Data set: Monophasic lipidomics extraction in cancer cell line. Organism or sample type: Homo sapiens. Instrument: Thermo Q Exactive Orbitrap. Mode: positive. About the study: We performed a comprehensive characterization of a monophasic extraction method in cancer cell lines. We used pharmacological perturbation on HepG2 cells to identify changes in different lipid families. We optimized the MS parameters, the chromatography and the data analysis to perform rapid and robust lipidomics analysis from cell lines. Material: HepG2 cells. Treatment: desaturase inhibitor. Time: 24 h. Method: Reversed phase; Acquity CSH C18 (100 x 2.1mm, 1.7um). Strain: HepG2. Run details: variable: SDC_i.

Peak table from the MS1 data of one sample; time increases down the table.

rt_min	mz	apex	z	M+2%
9.92	618.5824	5.6e5	1	-
9.92	691.5280	5.0e5	-	-
9.92	657.4863	4.2e5	1	-
9.92	986.4875	3.9e5	-	-
9.92	844.5805	3.5e5	1	-
9.92	889.7375	3.1e5	1	-
9.92	857.7540	3.1e5	-	-
9.92	705.6256	2.8e5	-	-
9.92	766.5804	2.3e5	-	-
9.93	574.5564	3.6e6	1	-
9.93	679.6716	2.6e6	1	10
9.93	693.6871	7.6e5	1	-
9.93	614.5492	7.2e5	1	-
9.93	650.6197	5.2e5	-	-
9.93	1106.4467	4.4e5	1	-
9.93	665.5114	3.1e5	-	-
9.93	678.6056	2.9e5	-	-
9.93	665.6551	2.0e5	-	-
9.94	848.6525	2.0e6	1	18
9.94	712.5880	8.9e5	1	-
9.94	818.5641	6.1e5	1	-
9.94	329.0055	2.6e5	-	-
9.94	806.5648	2.4e5	1	-
9.95	938.5273	3.1e5	-	-
9.96	958.7199	8.4e5	1	-
9.96	980.7005	5.0e5	1	20
9.97	821.6499	1.8e6	1	-
9.97	919.6277	9.4e5	1	19
9.97	1150.7838	7.8e5	1	27
9.97	1039.5872	2.6e5	1	-
9.97	800.5942	2.3e5	-	-
9.97	819.6457	2.3e5	-	-
9.97	1137.5664	2.0e5	-	-
9.98	831.6945	2.4e6	1	14
9.98	813.6845	2.2e6	1	12
9.98	866.6633	2.1e6	1	19
9.98	1154.7620	7.2e5	1	25
9.98	808.6653	5.3e5	1	19
9.98	1172.7652	5.1e5	1	29
9.98	941.6111	3.1e5	1	-
9.98	1137.7359	2.6e5	1	-
9.99	932.7047	1.6e6	1	22
9.99	818.5913	9.9e5	1	-
9.99	954.6860	9.4e5	1	20
9.99	537.4883	7.6e5	1	-
9.99	848.6160	5.3e5	1	-
9.99	1159.7181	4.8e5	1	27
9.99	679.4322	2.5e5	1	-
10.01	782.6514	2.5e6	1	15
10.01	572.5257	1.3e6	1	-
10.01	795.6346	1.2e6	1	17
10.01	577.4811	1.1e6	1	-
10.01	798.6384	1.1e6	-	-
10.01	893.6129	7.9e5	1	-
10.01	844.6088	4.9e5	1	-
10.01	805.6797	4.6e5	1	-
10.01	1124.7677	3.2e5	1	-
10.01	840.5750	3.2e5	1	-
10.01	642.6036	3.1e5	1	-
10.01	915.5942	2.5e5	1	-
10.01	299.2584	2.0e5	-	-
10.01	806.6421	1.9e5	-	-
10.02	964.7299	4.5e5	1	-
10.02	706.6342	3.9e5	1	-
10.02	986.7128	3.5e5	1	-
10.02	764.6413	3.0e5	1	-
10.02	922.5914	2.8e5	1	-
10.02	622.6513	2.2e5	1	-
10.02	1111.5483	2.1e5	-	-
10.02	1013.5713	2.0e5	-	-
10.02	1146.7506	2.0e5	1	-
10.03	828.6481	5.7e6	1	15
10.03	734.5707	2.7e6	1	12
10.03	641.5121	2.2e6	1	10
10.03	1070.7034	2.0e6	1	28
10.03	990.7461	1.8e6	1	20
10.03	1012.7278	1.0e6	1	21
10.03	1114.6672	9.6e5	1	25
10.03	756.5535	5.3e5	1	-
10.03	1092.6859	4.9e5	1	25
10.03	972.7344	3.6e5	1	-
10.03	619.5302	3.4e5	1	-
10.03	664.5875	3.0e5	-	-
10.04	772.6228	3.3e6	-	-
10.04	1146.3277	3.6e5	1	-
10.06	823.6428	3.3e5	-	-
10.07	603.4968	2.0e6	1	10
10.07	825.6852	1.7e6	1	15
10.07	563.5047	9.9e5	1	-
10.07	668.6196	5.3e5	1	-
10.07	794.6498	4.0e5	1	-
10.07	619.4706	3.2e5	1	-
10.07	640.5886	2.6e5	1	-
10.07	626.5684	1.9e5	-	-
10.08	598.5416	3.2e6	1	8
10.08	580.5672	2.3e6	1	9
10.08	804.5914	1.9e6	1	22
10.08	812.6620	1.1e6	-	-
10.08	562.5570	8.9e5	1	-
10.08	834.6432	7.9e5	1	17
